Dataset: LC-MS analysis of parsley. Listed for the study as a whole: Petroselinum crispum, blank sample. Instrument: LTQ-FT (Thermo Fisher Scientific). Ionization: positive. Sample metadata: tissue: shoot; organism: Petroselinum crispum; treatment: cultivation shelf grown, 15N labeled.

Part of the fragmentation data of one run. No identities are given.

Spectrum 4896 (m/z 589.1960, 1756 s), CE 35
# mz	abundance
409.2964	65
413.1628	138
486.3577	48
524.2557	999
524.9116	113
542.8304	44
570.8063	79
571.4406	63
580.2497	118

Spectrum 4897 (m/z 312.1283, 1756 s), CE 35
# mz	abundance
230.9491	241
249.0494	90
259.0602	55
276.8895	999

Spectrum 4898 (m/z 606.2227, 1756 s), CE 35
# mz	abundance
169.8982	213
277.2240	362
315.0866	477
358.0381	433
378.2150	309
380.2518	232
389.1536	176
397.1598	193
408.2470	169
416.3718	177
418.2534	220
419.3196	142
428.3976	508
436.9412	204
443.0352	188
444.3842	155
459.4082	185
473.4040	189
484.9819	215
490.5167	223
498.0588	210
500.2067	145
508.3221	234
519.2407	162
547.0063	794
552.9748	274
562.5536	340
570.5327	203
573.1033	422
577.3383	142
578.9189	499
584.4009	229
587.2969	999
588.4476	791
593.3845	327
594.7758	212

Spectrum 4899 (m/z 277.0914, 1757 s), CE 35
# mz	abundance
127.0159	345
154.8879	46
196.0585	105
205.1978	50
211.0555	57
213.1674	44
229.2613	43
230.9101	999
235.1967	570
246.1504	58
249.2300	65
259.1144	600
268.2235	98

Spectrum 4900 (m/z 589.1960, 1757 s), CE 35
# mz	abundance
524.5551	999
525.5013	125
571.2925	89
580.4869	65

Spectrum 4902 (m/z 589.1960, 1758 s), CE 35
# mz	abundance
400.9663	46
413.2878	62
419.2422	45
451.6618	41
485.2764	46
486.2612	96
523.6584	805
524.3627	999
524.9647	148
542.2667	52
544.0287	40
550.9898	64
551.6639	88
571.2656	68
579.8245	136

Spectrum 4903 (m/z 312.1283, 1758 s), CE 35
# mz	abundance
231.0191	234
249.0865	72
259.1395	49
276.8777	999

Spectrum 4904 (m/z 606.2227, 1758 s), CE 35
# mz	abundance
207.0417	103
234.9360	135
247.2390	170
248.0648	118
279.2335	89
335.4156	132
348.8065	136
357.1724	137
363.3712	121
376.8898	151
377.6727	138
415.1661	163
416.0391	298
418.2637	534
428.9101	116
438.8256	361
442.7950	148
448.9838	280
458.4265	181
467.6995	174
474.6701	299
483.4683	91
485.8222	92
507.3724	306
508.2080	116
514.4112	103
516.3678	260
524.0527	126
524.8206	137
561.4058	298
567.5057	222
570.3892	449
587.3792	999
588.4213	312
591.3702	112
596.5938	239

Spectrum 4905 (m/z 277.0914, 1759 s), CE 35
# mz	abundance
127.0150	303
154.9371	67
187.0378	75
193.0896	58
196.2351	155
204.9215	74
213.0441	41
230.9902	999
233.0392	40
235.2494	578
246.0385	102
246.7925	64
249.1070	44
259.0335	589
268.1533	146

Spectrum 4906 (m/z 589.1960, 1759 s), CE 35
# mz	abundance
524.5881	999
525.3859	155
572.7055	48
580.4822	120
581.1852	58

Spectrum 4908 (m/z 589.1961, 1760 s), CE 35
# mz	abundance
451.2897	43
524.2503	999
525.0411	119
557.3557	41
571.3905	51
580.2072	154

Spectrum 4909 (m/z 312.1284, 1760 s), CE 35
# mz	abundance
230.9537	234
249.1576	71
259.1513	52
276.9083	999

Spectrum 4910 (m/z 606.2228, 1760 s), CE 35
# mz	abundance
229.1313	93
247.1926	200
293.3147	175
294.2162	121
312.1194	134
314.7493	260
328.3526	330
335.1077	405
341.1855	163
350.4006	206
376.7394	261
413.4410	999
418.2690	359
419.3790	180
422.3684	382
431.2854	140
443.1039	685
444.2747	96
458.9628	605
473.8836	95
484.2227	285
492.9197	114
498.3423	280
510.3973	119
511.2775	161
516.2171	419
524.4503	196
529.2313	196
544.4620	174
561.6358	256
569.6103	187
571.0329	95
583.8300	206
587.2889	971
588.4013	973
597.8016	144

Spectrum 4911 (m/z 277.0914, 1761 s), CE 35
# mz	abundance
108.9279	68
126.9682	455
137.1712	40
145.1413	43
146.8850	41
155.0452	55
175.0258	42
187.1023	189
189.1326	47
195.9106	397
204.2017	69
217.0569	93
229.2839	63
231.1281	747
235.2767	821
241.1039	76
246.2374	429
249.1254	108
258.9836	999
267.9489	151

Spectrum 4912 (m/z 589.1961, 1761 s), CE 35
# mz	abundance
259.1905	55
413.3083	47
419.3467	41
486.3273	76
524.5134	999
525.3903	153
571.5944	49
580.3813	195
581.2319	65

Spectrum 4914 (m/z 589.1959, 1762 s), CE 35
# mz	abundance
291.1736	82
413.1812	61
486.3391	68
524.1888	999
525.0035	90
551.3242	89
554.6218	70
579.8568	85
580.5759	52

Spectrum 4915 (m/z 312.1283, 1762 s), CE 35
# mz	abundance
230.9265	236
249.1247	66
259.0775	50
276.8758	999

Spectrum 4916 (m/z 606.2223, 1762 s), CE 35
# mz	abundance
188.7834	264
233.1110	135
311.1810	224
335.2556	499
344.0362	135
377.3156	194
390.3712	207
398.2469	197
399.1746	159
403.4695	139
414.4731	378
418.4383	794
428.4637	250
431.3557	151
434.2603	164
443.1634	653
448.1825	275
456.9185	367
458.2184	363
459.4449	264
492.3817	211
493.5485	190
514.4533	249
519.3931	186
525.0842	310
529.7595	134
533.3936	369
536.7830	337
538.6469	390
545.6987	999
547.1275	450
565.5225	615
574.2681	202
576.2807	309
587.9493	814
588.9210	378

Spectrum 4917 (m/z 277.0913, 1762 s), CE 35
# mz	abundance
126.8794	228
131.1218	49
154.9684	65
173.0620	41
179.1333	44
187.0866	246
187.8036	43
196.0772	205
199.1005	78
201.1114	57
203.0268	84
217.0180	88
230.9149	727
233.1504	50
235.1466	999
237.2109	83
241.2658	59
246.2260	249
249.0115	136
259.1922	806
267.8330	242
268.7634	84

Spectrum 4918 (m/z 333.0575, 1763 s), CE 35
# mz	abundance
117.0631	73
153.1653	91
169.0621	63
171.1220	999
185.1191	205
199.1843	44
201.1910	42
203.0113	94
210.9538	129
215.1790	86
225.7852	46
227.0742	94
233.1920	91
242.7758	49
245.0653	66
252.1232	156
254.8600	86
266.1886	115
274.1755	42
277.2446	81
287.1297	387
289.1456	763
291.1093	45
292.1065	67
305.2296	41
310.9677	47
315.2493	846
324.0879	364

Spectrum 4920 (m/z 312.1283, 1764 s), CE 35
# mz	abundance
231.1078	213
249.0583	83
259.1017	56
276.8643	999

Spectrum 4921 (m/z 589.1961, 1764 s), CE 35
# mz	abundance
391.3112	41
413.2454	67
428.9805	61
457.2218	80
473.0927	57
486.4131	96
516.7576	52
524.1920	999
524.8553	215
545.3234	44
570.2094	41
571.2509	146
579.3121	63
580.8254	68

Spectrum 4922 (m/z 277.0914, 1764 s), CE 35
# mz	abundance
126.9908	129
132.9343	78
187.1575	229
196.1161	500
199.0593	54
205.0401	43
212.2181	53
217.0087	84
221.0727	54
230.9333	699
235.1588	999
241.1665	61
246.1774	635
247.2354	94
249.0540	59
257.2281	56
259.0643	631
262.9977	119
268.0225	246

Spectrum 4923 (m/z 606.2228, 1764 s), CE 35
# mz	abundance
221.0297	370
247.2382	174
265.1419	149
273.2313	164
274.2288	163
288.0536	164
299.3630	157
311.3569	185
377.2667	303
404.4220	636
406.2885	167
413.0997	434
416.3964	179
418.8807	408
420.4506	206
428.1492	395
430.1276	999
430.9972	215
434.3643	474
454.1561	820
473.1697	661
486.7354	359
488.9935	159
498.4824	166
500.3376	344
516.4708	335
527.2096	301
529.3394	545
535.2879	202
561.7156	745
586.8546	930
587.5234	166
588.2298	275
589.3945	170
594.4286	699
597.0850	270

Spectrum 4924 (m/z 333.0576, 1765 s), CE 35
# mz	abundance
124.0632	49
153.0108	63
171.0550	715
185.0714	161
198.9872	78
201.0401	185
211.0015	78
213.1413	112
215.0948	51
216.9865	66
218.9944	88
228.2084	97
232.0758	67
233.0973	50
245.2869	45
254.9590	84
261.0232	185
271.0936	95
273.2568	63
287.1669	170
289.0248	664
297.1810	75
301.0262	73
305.3414	53
309.7600	44
315.2657	999
324.1801	90

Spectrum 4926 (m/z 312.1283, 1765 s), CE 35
# mz	abundance
231.0299	230
248.9871	95
259.0616	56
276.8733	999

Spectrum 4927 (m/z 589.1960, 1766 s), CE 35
# mz	abundance
225.1116	95
231.9464	44
236.2243	44
259.0507	55
291.0935	56
397.3249	43
459.0156	42
523.7653	641
524.4406	999
535.2045	42
545.5530	41
553.3192	42
561.3744	41
570.8793	110
571.5548	147
579.5546	52
580.3754	46

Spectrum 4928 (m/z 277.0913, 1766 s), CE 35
# mz	abundance
127.0103	93
131.1405	49
133.0202	47
154.9580	53
187.0883	271
191.0449	41
193.0213	45
196.1465	485
198.9683	57
204.9233	114
217.1890	49
231.0206	528
234.1584	57
235.2701	999
245.0770	64
246.0719	198
248.9958	90
258.9952	688
267.9564	302

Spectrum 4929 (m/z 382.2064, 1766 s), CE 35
# mz	abundance
167.0189	720
173.0786	48
174.8262	57
185.0938	79
220.1411	56
230.8313	50
233.1182	57
234.1201	91
235.0222	109
263.9131	71
277.1905	112
281.2146	66
287.2598	52
292.0579	100
299.2048	104
310.9854	239
315.7916	46
317.1267	89
322.1989	95
323.9358	58
328.7474	243
330.2755	45
331.3095	74
335.1835	546
336.2162	170
345.1263	62
346.1330	128
346.8012	290
350.7817	74
360.1190	146
363.1640	999
364.2292	653
365.0661	143
370.4438	55

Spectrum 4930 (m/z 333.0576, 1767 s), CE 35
# mz	abundance
116.9421	65
153.1857	93
171.0511	919
174.9055	46
185.0273	186
195.2177	50
201.1654	68
203.0103	155
210.8416	69
213.0497	63
219.0604	57
229.0400	58
233.1648	59
239.0240	44
261.2823	271
270.9645	82
272.1360	63
287.1596	420
289.1089	348
292.1266	81
297.2514	180
301.1825	131
305.0956	95
305.8878	41
309.7302	60
314.1360	202
315.1022	999
323.7809	42

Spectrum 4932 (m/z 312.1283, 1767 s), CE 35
# mz	abundance
230.9428	239
249.0891	89
259.0822	59
276.8554	999

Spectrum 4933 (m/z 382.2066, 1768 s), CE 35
# mz	abundance
121.0598	59
139.0897	49
167.0588	999
171.1654	46
190.8880	43
233.0776	112
235.0007	66
261.9383	48
276.9349	47
291.9100	42
311.1508	210
317.2970	42
329.2190	215
335.2252	421
336.1083	73
342.7529	51
345.3682	294
346.1925	142
346.8718	296
350.2243	85
363.2708	896
364.3138	649
365.3227	62
373.1395	98
375.6835	151

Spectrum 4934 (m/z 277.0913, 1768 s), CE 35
# mz	abundance
126.9218	46
131.1021	72
147.1129	47
170.9104	57
173.8395	47
175.0490	85
187.0471	310
195.9787	366
199.0020	53
205.0309	99
212.8129	103
216.1404	52
216.9952	157
221.0670	69
229.1707	41
231.0219	373
233.0266	206
235.1449	999
236.0939	41
241.1047	105
246.1361	362
246.9483	52
249.1313	135
259.1838	584
262.1460	75

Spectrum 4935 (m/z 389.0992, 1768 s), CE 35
# mz	abundance
256.0769	144
257.0596	999

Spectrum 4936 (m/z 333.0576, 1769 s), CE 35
# mz	abundance
117.1180	45
153.0526	111
171.0386	999
185.0606	229
189.1513	94
198.9185	41
201.1335	119
202.9698	73
215.2112	49
217.1610	79
218.9506	79
228.0512	66
233.1626	59
243.1906	73
261.2065	350
269.1872	98
271.1775	96
273.1976	59
287.1613	321
288.9499	223
296.8540	110
301.1854	131
303.0047	95
315.2537	774
323.3304	58
324.3604	156

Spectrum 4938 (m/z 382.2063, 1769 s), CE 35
# mz	abundance
139.1317	65
167.0331	999
175.0105	41
235.1350	101
260.1622	51
280.2909	46
281.1425	47
299.1855	42
311.2789	106
315.7085	51
321.8934	74
327.0697	64
328.1320	71
328.9931	294
331.1534	70
335.2435	223
336.2567	94
363.3595	637
364.2417	395
364.9068	57
373.2039	113

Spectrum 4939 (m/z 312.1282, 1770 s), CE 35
# mz	abundance
230.9248	245
248.9343	122
259.0862	47
276.9460	999

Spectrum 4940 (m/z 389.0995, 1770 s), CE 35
# mz	abundance
256.0897	133
257.0543	999

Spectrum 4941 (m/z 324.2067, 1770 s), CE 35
# mz	abundance
268.1630	999

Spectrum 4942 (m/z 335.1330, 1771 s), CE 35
# mz	abundance
126.8991	52
131.0265	42
137.0711	68
154.9996	275
172.9936	619
191.0466	159
215.0229	58
221.1971	43
245.1822	171
280.9759	43
289.1255	422
299.1842	130
312.1404	66
316.2470	114
317.1261	999
